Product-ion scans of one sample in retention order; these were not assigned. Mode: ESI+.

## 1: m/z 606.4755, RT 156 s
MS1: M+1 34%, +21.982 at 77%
strong (>30%): 104.108 184.081 606.470
medium (5-30%): 258.121 447.367 453.380 568.370 588.474
weak (<5%): 86.100 109.905 124.994 185.091 189.887 231.262 289.151 292.359 312.776 339.309

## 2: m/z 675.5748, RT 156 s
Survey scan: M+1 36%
strong (>30%): 184.081
medium (5-30%): 675.577
weak (<5%): 86.099

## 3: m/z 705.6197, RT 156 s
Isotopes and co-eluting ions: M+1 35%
strong (>30%): 184.081
medium (5-30%): 705.616
weak (<5%): 86.099 185.080 186.085 675.577

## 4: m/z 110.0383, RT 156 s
strong (>30%): 55.032 56.053 66.036 67.045 69.042 83.059 93.047 95.042
medium (5-30%): 40.977 41.921 42.036 43.997 45.019 46.996 52.019 54.047 57.054 57.971

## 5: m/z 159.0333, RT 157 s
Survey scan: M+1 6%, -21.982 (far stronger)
strong (>30%): 110.038 119.041 137.051
medium (5-30%): 55.029 67.030 82.043 92.025 94.042 120.024
weak (<5%): 65.016 83.027 93.008 130.074 131.076

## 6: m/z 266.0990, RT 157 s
strong (>30%): 136.065
medium (5-30%): 130.160
weak (<5%): 45.034 57.072 73.030 103.045 119.039 131.037 148.061 174.998 194.969 248.086

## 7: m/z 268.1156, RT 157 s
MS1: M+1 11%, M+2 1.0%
strong (>30%): 136.067

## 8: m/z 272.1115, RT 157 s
strong (>30%): 136.067
weak (<5%): 119.038

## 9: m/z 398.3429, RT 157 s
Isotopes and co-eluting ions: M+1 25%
strong (>30%): 136.067
medium (5-30%): 85.032 398.345
weak (<5%): 60.082 237.229 339.265

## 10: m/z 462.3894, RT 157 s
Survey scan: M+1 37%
strong (>30%): 462.383
medium (5-30%): 85.032 86.099 125.005 184.075 341.025 398.342
weak (<5%): 48.036 60.083 63.904 73.050 87.051 98.986 99.126 112.901 133.982 166.070 429.110

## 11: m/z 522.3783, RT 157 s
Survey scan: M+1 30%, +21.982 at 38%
strong (>30%): 184.079
weak (<5%): 86.096 104.106 125.006 466.341 504.367 522.383

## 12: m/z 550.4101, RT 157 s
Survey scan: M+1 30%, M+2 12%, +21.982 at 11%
strong (>30%): 184.077
weak (<5%): 51.049 258.114 339.296 427.144 457.657 504.367 522.380 532.397 550.415

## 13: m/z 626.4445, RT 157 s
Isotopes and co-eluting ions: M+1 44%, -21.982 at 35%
strong (>30%): 104.108 184.077 626.442
medium (5-30%): 86.096 532.397 608.444
weak (<5%): 80.952 136.062 185.072 215.967 228.150 258.127 266.976 286.024 296.100 301.157 330.140 414.926

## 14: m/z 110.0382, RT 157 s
strong (>30%): 42.034 55.029 56.049 66.037 69.957 82.038 83.063
medium (5-30%): 40.048 42.992 44.050 51.983 53.018 60.067 67.046 68.012 69.046 79.978 81.062

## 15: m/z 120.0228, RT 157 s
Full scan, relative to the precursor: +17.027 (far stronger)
strong (>30%): 41.037 42.033 43.007 44.066 45.930 46.035 47.059 47.984 52.017 52.996 56.053 58.066 61.028 65.018 66.017 93.027 95.034 102.093

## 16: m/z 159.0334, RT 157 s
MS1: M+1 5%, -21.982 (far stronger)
strong (>30%): 110.039 119.039 137.051
medium (5-30%): 55.030 67.032 82.043 92.027 94.042
weak (<5%): 65.016 83.026 120.024

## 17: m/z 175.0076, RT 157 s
strong (>30%): 130.069 132.046
medium (5-30%): 42.068 44.048 70.069 77.019 81.046 91.056 93.061 94.068 103.058 104.059 119.073 128.053 157.084 158.064 160.105 168.147

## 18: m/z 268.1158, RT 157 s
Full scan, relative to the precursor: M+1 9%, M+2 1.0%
strong (>30%): 136.067

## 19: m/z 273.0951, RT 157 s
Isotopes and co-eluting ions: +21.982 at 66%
strong (>30%): 137.051
medium (5-30%): 136.067

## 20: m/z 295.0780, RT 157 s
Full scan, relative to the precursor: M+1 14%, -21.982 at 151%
strong (>30%): 137.051 159.032
weak (<5%): 119.041 136.064

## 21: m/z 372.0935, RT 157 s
strong (>30%): 85.030 136.065
medium (5-30%): 60.081 144.107 159.034 313.251
weak (<5%): 67.056 69.034 71.088 95.089 109.102 119.033 121.001 122.994 123.123 129.060 191.025 211.212

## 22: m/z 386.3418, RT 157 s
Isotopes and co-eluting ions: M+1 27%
strong (>30%): 85.029
medium (5-30%): 60.079 136.067 144.105 327.266 372.320
weak (<5%): 44.050 57.064 71.091 83.087 88.001 103.071 119.035 123.119 125.134 130.053 134.061 137.044

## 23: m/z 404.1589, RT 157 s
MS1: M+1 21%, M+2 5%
strong (>30%): 136.067
medium (5-30%): 268.114

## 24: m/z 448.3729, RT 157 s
strong (>30%): 136.067 268.116
medium (5-30%): 448.378
weak (<5%): 86.099 119.038 125.002

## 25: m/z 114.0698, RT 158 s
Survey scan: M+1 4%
strong (>30%): 44.051
medium (5-30%): 43.030
weak (<5%): 42.034 72.047 114.069

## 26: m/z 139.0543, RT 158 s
strong (>30%): 112.041 119.041 121.043 139.054
medium (5-30%): 44.051 55.030 56.033 65.013 67.031 82.041 83.042 92.031 93.046 94.041 95.044 96.049 111.041 122.026

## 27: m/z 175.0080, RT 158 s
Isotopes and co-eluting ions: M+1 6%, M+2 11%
strong (>30%): 130.068 132.050
medium (5-30%): 49.970 67.014 70.069 74.929 77.039 84.044 103.054 104.049 112.035 119.038 121.047 128.054 139.059 145.042 146.067 158.066

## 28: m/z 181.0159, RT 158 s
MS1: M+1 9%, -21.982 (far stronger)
strong (>30%): 98.978
medium (5-30%): 45.049 54.985 58.052 80.049 83.085 96.087 103.055 116.984 121.080 124.117 131.995 136.070 137.048 142.829 152.078 164.032 166.148

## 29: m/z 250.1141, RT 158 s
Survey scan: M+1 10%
strong (>30%): 114.071
medium (5-30%): 44.051
weak (<5%): 86.074

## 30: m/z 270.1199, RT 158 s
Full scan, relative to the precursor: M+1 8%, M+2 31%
strong (>30%): 114.069 136.066 137.067
medium (5-30%): 138.070
weak (<5%): 57.035 86.072 119.036

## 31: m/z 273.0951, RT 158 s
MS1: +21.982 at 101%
strong (>30%): 137.051

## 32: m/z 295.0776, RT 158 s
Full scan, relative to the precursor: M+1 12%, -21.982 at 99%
strong (>30%): 137.051 159.034

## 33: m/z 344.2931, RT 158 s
strong (>30%): 85.030 159.031
medium (5-30%): 98.989 183.184 327.096
weak (<5%): 59.050 60.083 86.099 89.061 144.105 150.055 174.014 181.056 215.088 215.264 218.093 231.891 285.221

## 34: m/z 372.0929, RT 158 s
strong (>30%): 85.030 136.067
medium (5-30%): 60.083 313.251
weak (<5%): 95.089 144.104 191.027 211.208 229.219 372.090

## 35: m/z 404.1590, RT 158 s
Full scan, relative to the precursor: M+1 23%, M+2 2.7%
strong (>30%): 136.067
medium (5-30%): 268.114

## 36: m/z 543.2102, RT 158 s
strong (>30%): 136.067
medium (5-30%): 268.116
weak (<5%): 408.152

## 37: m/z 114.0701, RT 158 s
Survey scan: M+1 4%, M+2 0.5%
strong (>30%): 44.052
medium (5-30%): 43.031
weak (<5%): 114.069

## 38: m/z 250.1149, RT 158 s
strong (>30%): 114.071
medium (5-30%): 44.051
weak (<5%): 86.074

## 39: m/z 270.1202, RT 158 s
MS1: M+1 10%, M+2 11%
strong (>30%): 114.069 136.067 137.069
medium (5-30%): 138.073
weak (<5%): 86.074 119.044

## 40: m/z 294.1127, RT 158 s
strong (>30%): 136.066
medium (5-30%): 113.045 137.069 138.066 181.011
weak (<5%): 58.038 67.032 69.033 73.031 82.057 87.027 101.058 115.023 116.042 119.036 125.113 139.006 142.957

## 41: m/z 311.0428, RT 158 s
strong (>30%): 136.069 175.000
medium (5-30%): 91.056 94.128 98.031 112.053 122.076 128.040 130.072 137.048 140.102 158.070 164.082 176.056 180.067 193.000 194.851 311.041

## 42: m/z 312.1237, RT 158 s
strong (>30%): 136.066
medium (5-30%): 97.028
weak (<5%): 71.011 107.060 113.046 119.038 129.034 130.058 137.066 141.036 149.029 159.048 175.000 176.003 180.076 186.077 200.946 236.904

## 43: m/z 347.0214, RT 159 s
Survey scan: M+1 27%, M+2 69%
strong (>30%): 174.996 210.980 311.053
medium (5-30%): 88.977 95.112 98.986 122.067 136.067 159.203 167.943 193.019 208.054 211.157 213.087 226.066 226.965 240.873 242.833

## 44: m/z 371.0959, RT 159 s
strong (>30%): 85.030 136.067
medium (5-30%): 45.062 57.072 60.082 71.086 73.028 86.031 97.015 101.063 111.048 129.058 159.029 174.998 190.022 235.020 311.046 333.025

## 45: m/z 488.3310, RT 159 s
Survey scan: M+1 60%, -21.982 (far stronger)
strong (>30%): 429.256
medium (5-30%): 85.030 86.099 99.059 101.072 136.062 146.988 152.041 159.029 181.019 243.738 246.970 259.052 270.920 301.813 385.087 430.272 445.289

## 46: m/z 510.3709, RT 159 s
strong (>30%): 184.078
medium (5-30%): 327.310 429.261 453.069 488.334 492.342
weak (<5%): 86.061 89.903 104.114 167.981 171.011 181.032 183.042 185.084 190.139 215.033 242.078 245.929

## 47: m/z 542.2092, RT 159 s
strong (>30%): 136.064 184.081 407.148
medium (5-30%): 86.098 146.983 227.872 268.936 349.144 370.011 389.146 394.306 483.285 510.411
weak (<5%): 63.993 99.973 104.109 119.035 132.854

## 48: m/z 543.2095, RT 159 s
strong (>30%): 136.066 408.152
medium (5-30%): 184.079 390.145 543.212
weak (<5%): 85.032 114.069 137.044 159.034 165.793 181.015 270.940 276.105 333.032 360.119 369.001 371.007 407.159

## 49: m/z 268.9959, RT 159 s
strong (>30%): 136.067 137.069
weak (<5%): 57.035

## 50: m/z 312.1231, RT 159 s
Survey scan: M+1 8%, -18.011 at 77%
strong (>30%): 136.065 137.069
weak (<5%): 57.037 119.041

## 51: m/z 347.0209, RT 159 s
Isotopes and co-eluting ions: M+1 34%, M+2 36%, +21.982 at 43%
strong (>30%): 175.000 210.977 311.051
medium (5-30%): 42.051 45.019 74.929 98.987 102.991 131.008 136.069 158.827 159.052 161.070 169.074 178.094 193.011 226.066 228.985

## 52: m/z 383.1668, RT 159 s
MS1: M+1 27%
strong (>30%): 100.078 136.069 270.122
medium (5-30%): 45.055 51.922 69.031 97.033 114.072 132.054 134.068 137.072 171.003 174.021 234.049 247.102 268.116 269.114 306.062

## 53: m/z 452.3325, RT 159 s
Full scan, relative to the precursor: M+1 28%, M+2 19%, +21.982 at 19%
strong (>30%): 452.339
medium (5-30%): 60.083 84.069 86.100 100.078 104.112 120.084 124.997 136.065 151.104 152.979 181.018 184.081 193.025 222.757 240.110 255.169 280.268

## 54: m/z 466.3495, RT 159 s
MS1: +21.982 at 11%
strong (>30%): 104.109
medium (5-30%): 60.085 86.099 125.005 166.067 181.032 184.079 240.112 289.041 294.333 312.339 448.339 452.330
weak (<5%): 44.051 52.083 59.054 69.073 71.049

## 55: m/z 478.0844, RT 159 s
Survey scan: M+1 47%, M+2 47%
strong (>30%): 306.067 466.350
medium (5-30%): 86.100 104.109 136.072 184.079 234.032 240.114 247.023 269.114 310.063 342.046 442.115
weak (<5%): 58.066 71.076 94.001 104.872 110.979

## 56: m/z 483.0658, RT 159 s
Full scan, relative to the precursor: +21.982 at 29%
strong (>30%): 210.977 311.043
medium (5-30%): 329.046 347.020
weak (<5%): 94.955 98.889 104.108 136.065 159.031 162.988 163.902 175.002 181.020 193.006 221.975 228.975 232.900 478.335

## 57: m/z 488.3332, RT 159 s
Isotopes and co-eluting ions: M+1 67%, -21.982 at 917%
strong (>30%): 429.252
medium (5-30%): 77.105 86.098 143.044 178.869 210.977 261.896 294.914 311.048 314.157 327.269 340.055 342.992 347.025 352.110 372.028 430.322 445.283

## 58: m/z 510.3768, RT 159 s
strong (>30%): 184.081
medium (5-30%): 104.111 238.974 299.126 429.258 488.324 492.364
weak (<5%): 60.082 71.976 86.096 120.087 124.997 136.067 152.163 159.040 167.983 181.017 268.116

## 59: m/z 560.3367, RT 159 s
strong (>30%): 162.959 501.272 560.344
medium (5-30%): 63.894 86.099 104.108 123.123 179.136 184.079 212.966 229.075 252.103 293.112 339.304 419.366 443.259 502.346 510.385

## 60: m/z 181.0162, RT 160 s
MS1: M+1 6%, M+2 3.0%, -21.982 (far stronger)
strong (>30%): 98.979
medium (5-30%): 42.036 42.946 45.047 46.042 47.926 53.050 53.913 54.985 56.965 62.046 71.954 123.848 124.116 125.080 134.065 152.073 166.155

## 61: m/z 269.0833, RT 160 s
strong (>30%): 136.067 137.069
weak (<5%): 57.034

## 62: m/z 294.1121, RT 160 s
strong (>30%): 136.067 137.067
weak (<5%): 73.031 86.032 119.038 120.040

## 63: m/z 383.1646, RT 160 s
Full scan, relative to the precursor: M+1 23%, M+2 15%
strong (>30%): 136.064
medium (5-30%): 90.041 100.080 110.971 114.069 132.053 137.064 246.043 269.120 306.064
weak (<5%): 44.023 86.036 91.117 115.072 127.007 128.026 134.065 136.853

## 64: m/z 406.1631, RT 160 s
strong (>30%): 136.067 137.069
medium (5-30%): 138.071 269.120 270.120
weak (<5%): 268.114

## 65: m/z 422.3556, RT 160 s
strong (>30%): 125.003 136.065 422.356
medium (5-30%): 60.083 86.098 137.069 138.079 184.079 268.121 269.111 270.117
weak (<5%): 114.071 119.038 159.029 166.072 168.975 175.013 179.116

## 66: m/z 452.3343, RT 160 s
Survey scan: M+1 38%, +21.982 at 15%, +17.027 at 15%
strong (>30%): 104.109 422.353 452.339
medium (5-30%): 86.099 125.005 166.065 181.037 184.083 240.110
weak (<5%): 59.964 60.084 83.083 98.985 103.027 136.069 155.136 209.818 237.850

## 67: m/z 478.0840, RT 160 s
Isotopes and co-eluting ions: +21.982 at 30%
strong (>30%): 104.115 136.067 181.017 184.076 210.984 235.017 240.112 246.032 247.018 249.044 268.123 306.057 307.048 310.050 342.043 442.112 452.330
medium (5-30%): 60.085

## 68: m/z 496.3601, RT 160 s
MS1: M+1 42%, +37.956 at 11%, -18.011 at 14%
strong (>30%): 184.079
weak (<5%): 86.096 104.109 125.002 311.041 313.288 478.345 496.363

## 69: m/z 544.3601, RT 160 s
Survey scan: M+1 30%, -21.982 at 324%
strong (>30%): 146.986 184.081 485.286 544.362
medium (5-30%): 86.096 104.108 136.065 339.306 409.155
weak (<5%): 137.069 277.110 350.132 361.291 390.133 391.136 408.144 478.360 540.630

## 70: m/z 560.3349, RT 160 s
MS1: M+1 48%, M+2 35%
strong (>30%): 162.959 485.286 501.247 544.362 560.327
medium (5-30%): 44.031 70.011 86.100 104.108 108.038 136.075 141.156 146.994 184.079 193.152 194.769 246.109 339.314

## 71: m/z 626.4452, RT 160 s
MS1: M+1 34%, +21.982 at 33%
strong (>30%): 104.109 184.079 626.449
medium (5-30%): 608.434
weak (<5%): 43.911 60.942 86.101 103.102 103.993 114.096 121.984 125.006 134.928 162.954 164.089 258.116 501.279 560.331

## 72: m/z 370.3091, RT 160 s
strong (>30%): 85.030
medium (5-30%): 111.127 121.104 209.201 311.229 370.311
weak (<5%): 57.036 60.084 107.129 119.012 132.863 135.123 136.067 144.107 146.133 149.142 185.152 191.225

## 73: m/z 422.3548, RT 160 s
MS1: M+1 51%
strong (>30%): 125.003 422.359
medium (5-30%): 60.083 86.100 98.987 184.079
weak (<5%): 71.077 80.952 81.105 85.029 136.062 166.067 179.112 196.932 198.040 286.052 311.113 343.998

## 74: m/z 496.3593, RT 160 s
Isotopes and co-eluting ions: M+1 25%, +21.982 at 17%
strong (>30%): 184.079
medium (5-30%): 86.098
weak (<5%): 125.006 313.288 422.356 478.360 496.366

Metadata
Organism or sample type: Homo sapiens
Instrument: ABI Sciex 6600 TripleTOF
Preparation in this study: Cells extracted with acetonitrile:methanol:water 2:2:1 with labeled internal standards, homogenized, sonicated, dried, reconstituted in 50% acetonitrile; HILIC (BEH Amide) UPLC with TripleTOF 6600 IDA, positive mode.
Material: breast cancer cells
Strain: MCF-7
Genotype: YEATS9 knockdown
Sample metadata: sample source: MCF-7 cell
Study: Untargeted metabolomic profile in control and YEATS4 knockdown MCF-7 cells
